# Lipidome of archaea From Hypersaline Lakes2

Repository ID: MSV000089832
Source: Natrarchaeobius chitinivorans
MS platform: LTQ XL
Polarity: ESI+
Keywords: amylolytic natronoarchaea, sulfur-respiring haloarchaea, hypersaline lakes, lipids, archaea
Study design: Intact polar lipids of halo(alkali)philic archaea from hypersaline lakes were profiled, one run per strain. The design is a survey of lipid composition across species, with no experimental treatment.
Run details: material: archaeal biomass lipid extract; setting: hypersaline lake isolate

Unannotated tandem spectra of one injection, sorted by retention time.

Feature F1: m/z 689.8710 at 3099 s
peak 681.228 / 100
peak 569.096 / 43
peak 637.246 / 16
peak 363.931 / 15
peak 341.990 / 12
peak 357.306 / 12
peak 251.816 / 11
peak 671.455 / 11
peak 273.824 / 10
peak 672.804 / 10
peak 221.265 / 9
peak 229.789 / 9
peak 385.999 / 8
peak 682.184 / 8
peak 659.707 / 8
peak 570.045 / 8
peak 407.909 / 8
peak 658.950 / 7
peak 177.164 / 7
peak 313.391 / 6
peak 309.249 / 6
peak 320.016 / 6

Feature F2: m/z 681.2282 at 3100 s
peak 568.859 / 100
peak 341.738 / 35
peak 295.804 / 32
peak 569.565 / 31
peak 636.931 / 30
peak 251.969 / 27
peak 363.737 / 26
peak 407.814 / 24
peak 221.256 / 24
peak 207.827 / 23
peak 429.879 / 22
peak 659.232 / 21
peak 614.848 / 20
peak 660.031 / 16
peak 273.707 / 16
peak 385.857 / 15
peak 584.153 / 14
peak 313.299 / 13
peak 357.349 / 12
peak 295.102 / 11
peak 265.106 / 10
peak 480.523 / 10

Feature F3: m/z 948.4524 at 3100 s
peak 895.866 / 100
peak 897.954 / 93
peak 606.451 / 91
peak 931.391 / 79
peak 859.907 / 71
peak 935.643 / 68
peak 677.442 / 52
peak 878.766 / 49
peak 945.766 / 39
peak 906.747 / 39
peak 937.014 / 34
peak 929.693 / 34
peak 821.679 / 33
peak 771.606 / 31
peak 879.816 / 30
peak 946.704 / 30
peak 588.497 / 28
peak 247.262 / 26
peak 930.591 / 26
peak 928.853 / 26
peak 859.082 / 26
peak 735.477 / 24

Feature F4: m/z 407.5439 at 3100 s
peak 360.373 / 100
peak 361.384 / 24

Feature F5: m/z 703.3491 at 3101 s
peak 694.042 / 100
peak 694.703 / 67
peak 568.953 / 38
peak 569.654 / 25
peak 251.817 / 12
peak 650.690 / 11
peak 221.088 / 11
peak 672.253 / 11
peak 339.312 / 11
peak 685.435 / 8
peak 309.322 / 7
peak 383.318 / 7
peak 354.664 / 7
peak 649.987 / 7
peak 421.096 / 7
peak 398.799 / 6
peak 376.966 / 6
peak 560.514 / 6
peak 353.332 / 6
peak 265.148 / 5
peak 317.870 / 5
peak 443.051 / 5

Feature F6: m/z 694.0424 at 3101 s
peak 568.961 / 100
peak 672.265 / 36
peak 650.170 / 26
peak 295.756 / 25
peak 251.852 / 24
peak 569.765 / 23
peak 383.258 / 20
peak 221.169 / 18
peak 377.088 / 15
peak 265.137 / 14
peak 651.111 / 14
peak 354.858 / 14
peak 177.212 / 13
peak 398.942 / 13
peak 353.439 / 13
peak 309.336 / 12
peak 420.845 / 11
peak 384.185 / 11
peak 647.453 / 8
peak 515.916 / 8
peak 560.358 / 7
peak 608.575 / 7

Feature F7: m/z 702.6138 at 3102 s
peak 694.010 / 100
peak 694.662 / 61
peak 568.937 / 57
peak 569.701 / 52
peak 672.233 / 22
peak 221.210 / 21
peak 251.808 / 20
peak 273.834 / 19
peak 177.154 / 18
peak 649.974 / 18
peak 376.906 / 16
peak 354.932 / 16
peak 383.202 / 15
peak 295.744 / 15
peak 339.384 / 15
peak 398.654 / 13
peak 265.217 / 11
peak 309.260 / 11
peak 650.833 / 11
peak 685.392 / 9
peak 282.226 / 9
peak 673.103 / 9

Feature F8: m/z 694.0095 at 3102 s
peak 569.057 / 100
peak 398.820 / 27
peak 671.987 / 22
peak 221.184 / 22
peak 295.859 / 17
peak 383.151 / 17
peak 376.373 / 16
peak 485.246 / 15
peak 650.494 / 14
peak 273.924 / 13
peak 647.287 / 12
peak 282.097 / 11
peak 326.379 / 10
peak 427.460 / 9
peak 574.833 / 9
peak 177.096 / 9
peak 397.333 / 8
peak 283.333 / 7
peak 377.017 / 7
peak 584.328 / 7
peak 353.278 / 7
peak 515.872 / 7

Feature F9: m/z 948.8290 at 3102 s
peak 895.669 / 100
peak 771.535 / 45
peak 896.313 / 41
peak 931.093 / 29
peak 931.816 / 29
peak 935.516 / 16
peak 606.373 / 15
peak 677.367 / 14
peak 929.152 / 14
peak 936.251 / 13
peak 898.908 / 13
peak 588.458 / 12
peak 860.522 / 11
peak 700.702 / 11
peak 878.724 / 11
peak 859.718 / 10
peak 898.216 / 9
peak 459.239 / 9
peak 765.738 / 8
peak 587.458 / 7
peak 821.597 / 7
peak 881.004 / 7

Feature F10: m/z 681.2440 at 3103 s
peak 568.895 / 100
peak 341.748 / 98
peak 569.521 / 62
peak 659.215 / 59
peak 221.163 / 51
peak 363.758 / 49
peak 265.197 / 45
peak 385.869 / 37
peak 251.846 / 33
peak 636.929 / 33
peak 407.796 / 31
peak 273.706 / 27
peak 326.365 / 26
peak 357.368 / 26
peak 560.486 / 25
peak 524.949 / 21
peak 327.395 / 18
peak 637.639 / 18
peak 397.464 / 16
peak 652.582 / 15
peak 502.791 / 15
peak 295.734 / 15

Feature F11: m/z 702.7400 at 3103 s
peak 693.951 / 100
peak 569.094 / 71
peak 694.705 / 54
peak 672.276 / 24
peak 650.279 / 23
peak 273.900 / 17
peak 221.115 / 17
peak 570.064 / 16
peak 339.353 / 15
peak 376.972 / 14
peak 398.926 / 14
peak 177.160 / 12
peak 229.826 / 10
peak 685.585 / 10
peak 354.758 / 10
peak 265.044 / 9
peak 420.849 / 9
peak 560.232 / 9
peak 282.305 / 8
peak 353.260 / 7
peak 317.776 / 7
peak 471.960 / 6

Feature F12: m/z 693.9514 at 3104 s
peak 568.973 / 100
peak 560.339 / 34
peak 672.186 / 29
peak 398.700 / 27
peak 650.013 / 27
peak 570.018 / 26
peak 251.802 / 23
peak 354.914 / 22
peak 229.749 / 21
peak 273.799 / 21
peak 199.231 / 18
peak 221.220 / 18
peak 489.283 / 17
peak 383.268 / 15
peak 309.266 / 14
peak 265.112 / 12
peak 376.862 / 11
peak 267.294 / 10
peak 580.303 / 10
peak 515.790 / 10
peak 445.309 / 10
peak 525.010 / 9

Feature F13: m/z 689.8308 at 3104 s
peak 681.021 / 100
peak 681.647 / 49
peak 568.925 / 43
peak 569.619 / 31
peak 659.312 / 22
peak 363.992 / 21
peak 637.223 / 21
peak 341.899 / 18
peak 357.202 / 15
peak 385.714 / 15
peak 251.832 / 14
peak 221.249 / 14
peak 672.442 / 12
peak 671.277 / 11
peak 313.305 / 11
peak 273.728 / 10
peak 295.797 / 10
peak 407.869 / 9
peak 229.823 / 9
peak 309.246 / 9
peak 265.157 / 7
peak 673.197 / 7

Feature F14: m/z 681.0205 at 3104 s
peak 569.045 / 100
peak 659.149 / 28
peak 341.660 / 19
peak 207.783 / 19
peak 273.749 / 15
peak 636.920 / 14
peak 363.788 / 14
peak 652.695 / 11
peak 407.660 / 11
peak 385.980 / 11
peak 313.248 / 10
peak 627.974 / 10
peak 339.806 / 8
peak 370.060 / 8
peak 638.301 / 8
peak 319.917 / 8
peak 269.229 / 7
peak 495.947 / 7
peak 577.592 / 7
peak 177.165 / 7
peak 229.767 / 7
peak 525.188 / 7

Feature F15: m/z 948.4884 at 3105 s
peak 895.652 / 100
peak 931.586 / 42
peak 878.615 / 40
peak 860.053 / 40
peak 771.599 / 40
peak 935.051 / 36
peak 897.291 / 30
peak 606.442 / 27
peak 822.435 / 26
peak 898.147 / 24
peak 677.241 / 23
peak 247.301 / 22
peak 856.914 / 21
peak 936.008 / 20
peak 945.877 / 20
peak 857.766 / 20
peak 765.687 / 17
peak 946.861 / 17
peak 879.424 / 17
peak 821.780 / 16
peak 459.470 / 13
peak 905.240 / 12

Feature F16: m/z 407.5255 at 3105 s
peak 361.405 / 100
peak 362.370 / 17
peak 389.150 / 5

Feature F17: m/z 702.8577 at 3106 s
peak 694.014 / 100
peak 694.770 / 60
peak 568.998 / 53
peak 569.649 / 35
peak 650.267 / 22
peak 672.221 / 19
peak 221.163 / 17
peak 273.753 / 16
peak 377.018 / 15
peak 295.719 / 15
peak 339.335 / 14
peak 383.350 / 13
peak 251.879 / 13
peak 229.761 / 13
peak 685.641 / 12
peak 560.463 / 11
peak 354.758 / 10
peak 309.184 / 9
peak 265.188 / 9
peak 317.977 / 8
peak 421.017 / 8
peak 651.188 / 8

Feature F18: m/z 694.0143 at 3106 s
peak 569.034 / 100
peak 221.269 / 28
peak 628.114 / 27
peak 376.728 / 21
peak 229.863 / 19
peak 671.948 / 18
peak 650.468 / 16
peak 569.834 / 14
peak 273.748 / 12
peak 398.981 / 12
peak 265.246 / 12
peak 251.857 / 12
peak 560.242 / 10
peak 354.716 / 10
peak 525.258 / 10
peak 177.042 / 9
peak 476.953 / 9
peak 340.201 / 8
peak 383.085 / 8
peak 672.678 / 8
peak 355.333 / 8
peak 353.333 / 8

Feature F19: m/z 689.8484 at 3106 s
peak 681.070 / 100
peak 568.919 / 58
peak 681.881 / 46
peak 569.721 / 28
peak 637.284 / 25
peak 341.961 / 22
peak 364.013 / 20
peak 385.900 / 16
peak 251.834 / 16
peak 221.246 / 16
peak 229.801 / 15
peak 672.310 / 14
peak 659.028 / 13
peak 265.215 / 13
peak 177.189 / 12
peak 357.285 / 12
peak 313.364 / 12
peak 407.894 / 11
peak 309.288 / 10
peak 561.929 / 8
peak 659.701 / 7
peak 353.368 / 6

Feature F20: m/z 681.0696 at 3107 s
peak 568.997 / 100
peak 363.827 / 33
peak 637.134 / 30
peak 251.744 / 29
peak 341.840 / 23
peak 569.813 / 19
peak 229.754 / 18
peak 319.794 / 16
peak 385.763 / 16
peak 221.107 / 14
peak 524.691 / 13
peak 547.279 / 12
peak 615.289 / 10
peak 383.908 / 10
peak 480.734 / 10
peak 177.226 / 10
peak 397.195 / 10
peak 386.390 / 10
peak 353.271 / 10
peak 265.245 / 9
peak 313.140 / 9
peak 207.846 / 9

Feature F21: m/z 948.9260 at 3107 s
peak 895.675 / 100
peak 771.490 / 46
peak 896.357 / 39
peak 931.770 / 28
peak 898.353 / 18
peak 930.820 / 17
peak 935.323 / 15
peak 929.449 / 14
peak 859.599 / 13
peak 857.623 / 11
peak 772.613 / 11
peak 247.238 / 10
peak 606.315 / 9
peak 765.529 / 9
peak 897.717 / 9
peak 879.799 / 9
peak 907.107 / 8
peak 870.701 / 7
peak 860.256 / 7
peak 677.621 / 7
peak 700.599 / 6
peak 588.479 / 6

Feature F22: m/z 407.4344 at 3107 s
peak 360.332 / 100
peak 361.404 / 26

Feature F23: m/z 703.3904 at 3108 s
peak 694.070 / 100
peak 694.685 / 64
peak 569.189 / 46
peak 672.242 / 17
peak 693.257 / 11
peak 221.172 / 11
peak 570.180 / 11
peak 229.752 / 10
peak 295.761 / 10
peak 383.458 / 9
peak 398.964 / 9
peak 650.705 / 8
peak 376.750 / 7
peak 177.159 / 7
peak 649.911 / 7
peak 494.023 / 7
peak 309.305 / 6
peak 355.005 / 6
peak 265.290 / 6
peak 685.288 / 6
peak 353.304 / 6
peak 640.928 / 5

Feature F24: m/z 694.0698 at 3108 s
peak 569.044 / 100
peak 229.786 / 38
peak 354.873 / 28
peak 376.775 / 28
peak 672.445 / 26
peak 273.819 / 23
peak 339.227 / 23
peak 221.208 / 22
peak 251.775 / 19
peak 650.828 / 19
peak 560.474 / 18
peak 398.461 / 17
peak 243.276 / 15
peak 377.802 / 15
peak 570.113 / 14
peak 265.173 / 13
peak 561.158 / 12
peak 649.818 / 12
peak 663.366 / 12
peak 399.312 / 12
peak 464.750 / 11
peak 506.505 / 11

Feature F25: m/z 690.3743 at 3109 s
peak 681.212 / 100
peak 569.079 / 33
peak 659.349 / 11
peak 637.226 / 8
peak 342.037 / 7
peak 385.931 / 7
peak 357.349 / 7
peak 682.096 / 6
peak 177.163 / 6
peak 221.256 / 6
peak 672.315 / 6
peak 363.673 / 6
peak 273.820 / 5
peak 229.858 / 5
peak 313.355 / 5
peak 295.829 / 5
peak 570.081 / 5
peak 265.263 / 5
peak 407.897 / 4
peak 615.312 / 4
peak 627.875 / 3

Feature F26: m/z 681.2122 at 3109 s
peak 568.892 / 100
peak 251.766 / 40
peak 363.970 / 35
peak 659.147 / 31
peak 569.494 / 28
peak 273.839 / 26
peak 385.879 / 24
peak 221.211 / 24
peak 636.920 / 22
peak 560.554 / 21
peak 309.334 / 21
peak 341.757 / 19
peak 319.999 / 16
peak 295.774 / 16
peak 357.201 / 15
peak 313.136 / 14
peak 524.775 / 14
peak 637.816 / 13
peak 430.098 / 9
peak 628.087 / 9
peak 317.795 / 9
peak 614.945 / 8

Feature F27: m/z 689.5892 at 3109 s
peak 681.280 / 100
peak 568.949 / 38
peak 569.552 / 20
peak 637.221 / 17
peak 251.790 / 14
peak 221.261 / 14
peak 177.156 / 13
peak 363.802 / 13
peak 273.702 / 12
peak 295.791 / 12
peak 407.923 / 12
peak 357.280 / 12
peak 659.713 / 12
peak 385.971 / 12
peak 341.799 / 11
peak 658.931 / 10
peak 265.189 / 10
peak 313.363 / 10
peak 309.223 / 8
peak 229.814 / 8
peak 317.659 / 7
peak 673.195 / 7

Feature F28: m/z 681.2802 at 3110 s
peak 568.865 / 100
peak 659.302 / 60
peak 569.633 / 54
peak 251.767 / 46
peak 357.150 / 44
peak 407.678 / 37
peak 637.241 / 34
peak 385.748 / 32
peak 274.020 / 25
peak 229.777 / 24
peak 584.109 / 21
peak 358.298 / 20
peak 353.231 / 20
peak 316.832 / 20
peak 319.948 / 20
peak 282.181 / 19
peak 363.807 / 17
peak 480.331 / 16
peak 161.201 / 14
peak 524.943 / 14
peak 471.065 / 13
peak 326.207 / 13

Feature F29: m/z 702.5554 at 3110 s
peak 694.242 / 100
peak 569.118 / 75
peak 672.202 / 18
peak 650.278 / 18
peak 398.884 / 18
peak 221.231 / 17
peak 376.957 / 17
peak 251.780 / 16
peak 273.829 / 15
peak 570.157 / 14
peak 177.118 / 12
peak 693.557 / 12
peak 355.001 / 11
peak 265.163 / 11
peak 383.213 / 11
peak 421.030 / 11
peak 684.859 / 10
peak 309.167 / 10
peak 695.205 / 9
peak 685.787 / 9
peak 295.890 / 9
peak 295.192 / 9

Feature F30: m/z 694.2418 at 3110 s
peak 568.964 / 100
peak 569.729 / 68
peak 650.387 / 50
peak 251.830 / 38
peak 326.348 / 32
peak 672.090 / 30
peak 354.939 / 29
peak 353.298 / 25
peak 207.817 / 25
peak 223.114 / 24
peak 603.024 / 24
peak 529.650 / 23
peak 221.236 / 22
peak 525.110 / 22
peak 383.077 / 20
peak 309.370 / 20
peak 674.529 / 18
peak 485.211 / 17
peak 229.906 / 17
peak 228.766 / 17
peak 647.548 / 17
peak 608.392 / 16

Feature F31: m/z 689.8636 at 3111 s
peak 681.048 / 100
peak 569.069 / 62
peak 681.738 / 44
peak 637.126 / 22
peak 341.906 / 20
peak 363.991 / 17
peak 659.255 / 16
peak 251.780 / 14
peak 357.225 / 12
peak 672.553 / 11
peak 221.199 / 11
peak 407.865 / 10
peak 295.679 / 10
peak 570.123 / 9
peak 313.343 / 9
peak 265.124 / 8
peak 385.708 / 8
peak 309.303 / 6
peak 319.898 / 6
peak 430.054 / 6
peak 353.408 / 6
peak 515.958 / 6

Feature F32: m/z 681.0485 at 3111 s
peak 568.945 / 100
peak 313.386 / 44
peak 659.216 / 42
peak 341.861 / 41
peak 363.958 / 41
peak 637.580 / 33
peak 636.876 / 31
peak 319.775 / 26
peak 295.761 / 26
peak 569.631 / 24
peak 221.272 / 23
peak 524.811 / 20
peak 309.238 / 19
peak 385.912 / 16
peak 273.954 / 15
peak 441.402 / 11
peak 546.619 / 11
peak 286.792 / 11
peak 238.234 / 10
peak 326.203 / 9
peak 282.223 / 9
peak 371.313 / 8

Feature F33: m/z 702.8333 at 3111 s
peak 694.241 / 100
peak 568.941 / 31
peak 569.583 / 24
peak 672.295 / 13
peak 273.720 / 11
peak 650.189 / 10
peak 354.763 / 10
peak 251.839 / 10
peak 221.165 / 9
peak 383.372 / 8
peak 376.976 / 8
peak 265.152 / 7
peak 309.287 / 7
peak 693.141 / 6
peak 560.312 / 6
peak 685.546 / 6
peak 353.380 / 5
peak 695.282 / 4
peak 399.650 / 4
peak 420.753 / 4
peak 450.007 / 4
peak 683.642 / 4

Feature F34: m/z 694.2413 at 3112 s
peak 569.090 / 100
peak 672.089 / 25
peak 265.268 / 19
peak 376.957 / 18
peak 295.893 / 18
peak 317.827 / 14
peak 641.050 / 11
peak 628.247 / 11
peak 574.905 / 11
peak 399.027 / 10
peak 547.292 / 10
peak 516.359 / 9
peak 552.837 / 9
peak 376.081 / 7
peak 652.420 / 7
peak 283.295 / 7
peak 650.200 / 7
peak 679.194 / 7
peak 353.367 / 7
peak 560.923 / 6
peak 493.991 / 6
peak 559.842 / 6

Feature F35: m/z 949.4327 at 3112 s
peak 895.817 / 100
peak 771.596 / 33
peak 860.176 / 19
peak 896.772 / 17
peak 935.954 / 11
peak 931.825 / 11
peak 931.093 / 10
peak 700.614 / 10
peak 587.396 / 8
peak 772.659 / 8
peak 946.762 / 7
peak 898.003 / 7
peak 765.544 / 6
peak 929.503 / 6
peak 870.613 / 5
peak 894.393 / 5
peak 947.588 / 4
peak 247.175 / 4
peak 906.578 / 4
peak 588.471 / 4
peak 661.780 / 4
peak 675.931 / 3

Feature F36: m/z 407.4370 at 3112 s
peak 360.394 / 100
peak 361.370 / 25
peak 362.346 / 3

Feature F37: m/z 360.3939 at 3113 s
peak 299.161 / 100
peak 182.149 / 68
peak 300.947 / 68
peak 343.103 / 56

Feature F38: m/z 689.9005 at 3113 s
peak 681.077 / 100
peak 568.880 / 42
peak 681.690 / 40
peak 569.628 / 32
peak 659.233 / 21
peak 385.956 / 17
peak 273.815 / 15
peak 672.231 / 14
peak 341.757 / 14
peak 221.154 / 13
peak 357.249 / 13
peak 637.001 / 12
peak 177.203 / 10
peak 363.767 / 9
peak 313.336 / 9
peak 229.805 / 9
peak 319.953 / 8
peak 407.830 / 8
peak 265.156 / 8
peak 637.694 / 7
peak 309.285 / 7
peak 429.789 / 7

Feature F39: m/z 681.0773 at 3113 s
peak 568.911 / 100
peak 569.722 / 75
peak 341.750 / 65
peak 429.924 / 42
peak 363.739 / 39
peak 636.936 / 37
peak 659.166 / 37
peak 638.346 / 30
peak 317.790 / 29
peak 385.652 / 27
peak 265.073 / 23
peak 313.347 / 23
peak 615.089 / 22
peak 295.705 / 22
peak 199.170 / 20
peak 357.309 / 20
peak 177.165 / 19
peak 353.302 / 19
peak 282.196 / 18
peak 451.777 / 17
peak 386.418 / 16
peak 525.222 / 15

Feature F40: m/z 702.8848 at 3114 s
peak 694.207 / 100
peak 568.892 / 39
peak 569.807 / 24
peak 251.762 / 16
peak 339.422 / 15
peak 650.363 / 15
peak 693.349 / 14
peak 672.796 / 13
peak 695.203 / 13
peak 177.142 / 12
peak 398.931 / 12
peak 273.894 / 12
peak 376.782 / 11
peak 221.204 / 11
peak 295.693 / 11
peak 671.991 / 10
peak 265.212 / 8
peak 515.670 / 7
peak 683.365 / 7
peak 684.620 / 7
peak 685.473 / 6
peak 309.244 / 6

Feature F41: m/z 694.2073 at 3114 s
peak 569.534 / 100
peak 568.910 / 97
peak 251.834 / 81
peak 229.770 / 62
peak 353.209 / 36
peak 420.867 / 35
peak 383.746 / 32
peak 650.062 / 32
peak 561.081 / 29
peak 221.188 / 29
peak 672.166 / 29
peak 628.327 / 28
peak 309.176 / 27
peak 354.917 / 26
peak 559.269 / 23
peak 265.150 / 21
peak 650.763 / 21
peak 326.011 / 20
peak 560.405 / 19
peak 399.034 / 17
peak 594.464 / 17
peak 672.806 / 16

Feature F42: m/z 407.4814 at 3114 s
peak 360.441 / 100
peak 362.410 / 3

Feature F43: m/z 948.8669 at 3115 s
peak 895.917 / 100
peak 897.992 / 32
peak 771.499 / 26
peak 946.913 / 23
peak 936.072 / 20
peak 606.506 / 19
peak 821.657 / 13
peak 859.070 / 11
peak 907.578 / 11
peak 939.581 / 10
peak 677.529 / 10
peak 607.534 / 10
peak 587.667 / 9
peak 931.671 / 9
peak 879.639 / 8
peak 459.295 / 8
peak 857.629 / 8
peak 247.277 / 8
peak 700.485 / 8
peak 880.775 / 8
peak 878.669 / 7
peak 860.555 / 7

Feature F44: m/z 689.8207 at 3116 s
peak 681.206 / 100
peak 568.840 / 32
peak 569.650 / 26
peak 363.959 / 16
peak 637.199 / 13
peak 341.926 / 12
peak 273.840 / 11
peak 177.134 / 10
peak 357.327 / 8
peak 385.712 / 8
peak 229.800 / 8
peak 265.168 / 7
peak 672.621 / 7
peak 313.371 / 7
peak 659.655 / 7
peak 682.098 / 6
peak 295.762 / 6
peak 408.118 / 6
peak 658.948 / 6
peak 309.261 / 5
peak 353.109 / 5
peak 605.789 / 4

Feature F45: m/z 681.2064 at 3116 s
peak 568.975 / 100
peak 569.718 / 46
peak 341.904 / 44
peak 363.842 / 39
peak 659.208 / 36
peak 221.145 / 35
peak 251.764 / 31
peak 385.812 / 28
peak 560.111 / 23
peak 637.121 / 23
peak 265.254 / 21
peak 407.804 / 17
peak 561.371 / 16
peak 317.815 / 16
peak 313.210 / 16
peak 357.224 / 15
peak 570.569 / 12
peak 628.151 / 12
peak 296.030 / 11
peak 273.025 / 11
peak 515.930 / 10
peak 524.816 / 10

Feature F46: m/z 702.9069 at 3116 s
peak 694.027 / 100
peak 569.113 / 78
peak 694.737 / 56
peak 672.182 / 19
peak 570.068 / 18
peak 685.627 / 18
peak 221.166 / 17
peak 376.993 / 17
peak 339.348 / 16
peak 650.092 / 16
peak 251.803 / 16
peak 273.846 / 14
peak 177.192 / 12
peak 265.216 / 12
peak 383.201 / 11
peak 354.731 / 11
peak 309.180 / 9
peak 560.629 / 9
peak 421.019 / 9
peak 683.552 / 9
peak 471.444 / 9
peak 692.800 / 9

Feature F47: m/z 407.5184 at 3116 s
peak 360.419 / 100
peak 361.422 / 26
peak 362.419 / 3

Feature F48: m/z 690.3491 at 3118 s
peak 681.243 / 100
peak 569.094 / 30
peak 682.207 / 11
peak 659.233 / 9
peak 273.783 / 8
peak 570.114 / 8
peak 251.796 / 7
peak 341.939 / 7
peak 229.882 / 6
peak 221.280 / 6
peak 357.229 / 6
peak 363.749 / 5
peak 177.170 / 5
peak 385.824 / 5
peak 407.654 / 5
peak 637.690 / 5
peak 636.985 / 5
peak 265.236 / 5
peak 313.312 / 4
peak 309.282 / 4
peak 319.970 / 4
peak 295.718 / 3

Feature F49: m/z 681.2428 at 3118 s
peak 569.040 / 100
peak 341.915 / 43
peak 637.158 / 27
peak 363.842 / 26
peak 221.253 / 25
peak 229.759 / 23
peak 177.219 / 22
peak 273.700 / 21
peak 265.164 / 19
peak 516.154 / 17
peak 397.351 / 16
peak 385.787 / 15
peak 407.675 / 15
peak 540.019 / 15
peak 659.218 / 15
peak 313.354 / 13
peak 319.780 / 13
peak 251.932 / 11
peak 615.342 / 11
peak 546.732 / 11
peak 524.443 / 11
peak 659.860 / 10

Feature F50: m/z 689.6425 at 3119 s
peak 681.168 / 100
peak 568.879 / 41
peak 569.725 / 26
peak 637.277 / 18
peak 221.170 / 15
peak 357.192 / 14
peak 341.743 / 13
peak 364.073 / 12
peak 251.733 / 11
peak 313.365 / 10
peak 385.723 / 10
peak 229.781 / 9
peak 672.600 / 9
peak 658.930 / 9
peak 265.225 / 8
peak 659.641 / 7
peak 309.243 / 6
peak 671.400 / 6
peak 429.778 / 6
peak 682.074 / 6
peak 407.769 / 6
peak 627.808 / 6

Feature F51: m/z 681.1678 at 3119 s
peak 569.059 / 100
peak 637.021 / 48
peak 341.992 / 40
peak 229.790 / 21
peak 265.298 / 20
peak 317.867 / 19
peak 659.142 / 19
peak 480.549 / 17
peak 429.915 / 16
peak 615.155 / 16
peak 313.379 / 15
peak 309.224 / 15
peak 386.019 / 15
peak 363.877 / 15
peak 295.706 / 14
peak 320.196 / 13
peak 326.357 / 11
peak 503.313 / 11
peak 577.336 / 10
peak 516.027 / 10
peak 652.442 / 10
peak 208.165 / 9

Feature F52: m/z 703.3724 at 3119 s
peak 694.239 / 100
peak 568.896 / 19
peak 569.636 / 14
peak 695.235 / 13
peak 692.891 / 8
peak 685.548 / 8
peak 650.240 / 7
peak 251.746 / 7
peak 684.528 / 6
peak 229.753 / 6
peak 295.752 / 6
peak 265.154 / 5
peak 672.795 / 5
peak 398.800 / 5
peak 221.177 / 5
peak 354.721 / 5
peak 177.231 / 4
peak 696.397 / 4
peak 641.031 / 4
peak 309.294 / 4
peak 671.747 / 4
peak 376.943 / 4

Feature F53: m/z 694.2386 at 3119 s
peak 569.167 / 100
peak 649.899 / 30
peak 221.146 / 29
peak 265.103 / 23
peak 229.872 / 20
peak 355.065 / 19
peak 177.132 / 16
peak 295.751 / 15
peak 383.329 / 13
peak 376.669 / 12
peak 398.995 / 11
peak 671.995 / 11
peak 427.811 / 10
peak 650.803 / 10
peak 569.951 / 9
peak 353.182 / 8
peak 559.673 / 7
peak 397.345 / 7
peak 441.736 / 7
peak 421.069 / 7
peak 250.810 / 7
peak 338.933 / 7

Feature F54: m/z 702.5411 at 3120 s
peak 694.259 / 100
peak 569.129 / 80
peak 650.229 / 23
peak 683.542 / 22
peak 377.005 / 20
peak 251.823 / 19
peak 685.664 / 17
peak 295.784 / 16
peak 177.207 / 14
peak 671.947 / 14
peak 691.531 / 14
peak 354.803 / 14
peak 383.330 / 13
peak 684.621 / 12
peak 570.134 / 12
peak 560.592 / 11
peak 692.430 / 10
peak 309.273 / 10
peak 693.190 / 10
peak 672.729 / 10
peak 398.715 / 9
peak 421.503 / 8

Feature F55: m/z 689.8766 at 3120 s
peak 681.248 / 100
peak 569.111 / 47
peak 342.017 / 12
peak 385.918 / 11
peak 659.257 / 10
peak 637.197 / 10
peak 313.342 / 9
peak 221.261 / 9
peak 570.073 / 9
peak 357.369 / 9
peak 672.242 / 8
peak 265.286 / 8
peak 363.754 / 8
peak 295.772 / 7
peak 229.786 / 7
peak 177.165 / 7
peak 309.254 / 6
peak 407.681 / 5
peak 560.260 / 5
peak 353.105 / 5
peak 673.291 / 4
peak 561.997 / 4

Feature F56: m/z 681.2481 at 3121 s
peak 569.071 / 100
peak 636.995 / 60
peak 273.841 / 44
peak 357.383 / 30
peak 363.880 / 28
peak 229.801 / 25
peak 341.708 / 24
peak 251.745 / 22
peak 221.253 / 19
peak 309.182 / 18
peak 320.004 / 17
peak 659.182 / 17
peak 385.812 / 15
peak 560.765 / 15
peak 177.121 / 14
peak 546.985 / 14
peak 339.812 / 13
peak 295.682 / 12
peak 265.037 / 12
peak 353.153 / 11
peak 661.465 / 11
peak 313.331 / 10

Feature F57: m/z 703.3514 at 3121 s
peak 693.978 / 100
peak 694.749 / 74
peak 568.904 / 35
peak 569.668 / 30
peak 650.283 / 14
peak 685.432 / 13
peak 672.246 / 12
peak 692.793 / 10
peak 265.265 / 9
peak 376.955 / 9
peak 251.715 / 9
peak 221.175 / 8
peak 354.751 / 8
peak 399.401 / 8
peak 177.205 / 7
peak 273.847 / 7
peak 684.418 / 7
peak 686.793 / 6
peak 383.309 / 6
peak 339.422 / 6
peak 309.317 / 6
peak 353.294 / 5

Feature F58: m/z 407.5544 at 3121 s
peak 360.355 / 100

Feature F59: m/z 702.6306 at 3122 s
peak 694.197 / 100
peak 568.914 / 51
peak 569.640 / 28
peak 650.296 / 15
peak 684.673 / 15
peak 273.831 / 14
peak 683.532 / 14
peak 693.238 / 14
peak 685.747 / 13
peak 221.244 / 12
peak 295.848 / 12
peak 177.166 / 11
peak 355.161 / 11
peak 671.955 / 10
peak 695.230 / 10
peak 376.796 / 10
peak 265.193 / 10
peak 691.503 / 10
peak 398.699 / 10
peak 383.324 / 9
peak 420.854 / 9
peak 309.228 / 8

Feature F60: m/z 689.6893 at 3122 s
peak 681.201 / 100
peak 568.912 / 40
peak 569.710 / 23
peak 363.965 / 15
peak 659.231 / 15
peak 386.028 / 13
peak 672.214 / 13
peak 221.149 / 11
peak 251.816 / 11
peak 637.723 / 11
peak 341.829 / 10
peak 273.907 / 10
peak 357.288 / 10
peak 177.153 / 10
peak 636.922 / 9
peak 313.355 / 9
peak 309.256 / 7
peak 265.248 / 7
peak 317.850 / 7
peak 407.741 / 6
peak 673.326 / 6
peak 207.843 / 6

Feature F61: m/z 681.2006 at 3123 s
peak 569.050 / 100
peak 659.128 / 33
peak 363.883 / 31
peak 341.943 / 24
peak 273.762 / 20
peak 357.300 / 20
peak 221.176 / 16
peak 397.351 / 14
peak 459.511 / 14
peak 385.888 / 12
peak 636.828 / 11
peak 319.945 / 11
peak 243.177 / 10
peak 516.213 / 10
peak 547.182 / 10
peak 659.845 / 9
peak 661.658 / 9
peak 272.783 / 9
peak 473.984 / 8
peak 637.671 / 8
peak 560.268 / 8
peak 265.311 / 8

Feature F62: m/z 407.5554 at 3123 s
peak 360.331 / 100
peak 361.391 / 24
peak 362.419 / 3

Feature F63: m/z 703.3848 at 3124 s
peak 693.998 / 100
peak 694.715 / 74
peak 569.092 / 68
peak 693.242 / 18
peak 221.162 / 16
peak 672.336 / 13
peak 685.355 / 12
peak 570.059 / 12
peak 399.157 / 11
peak 229.737 / 11
peak 695.803 / 11
peak 177.218 / 11
peak 251.805 / 10
peak 650.647 / 10
peak 376.856 / 9
peak 317.839 / 9
peak 353.231 / 9
peak 420.982 / 8
peak 641.070 / 7
peak 383.465 / 7
peak 684.447 / 7
peak 649.908 / 7
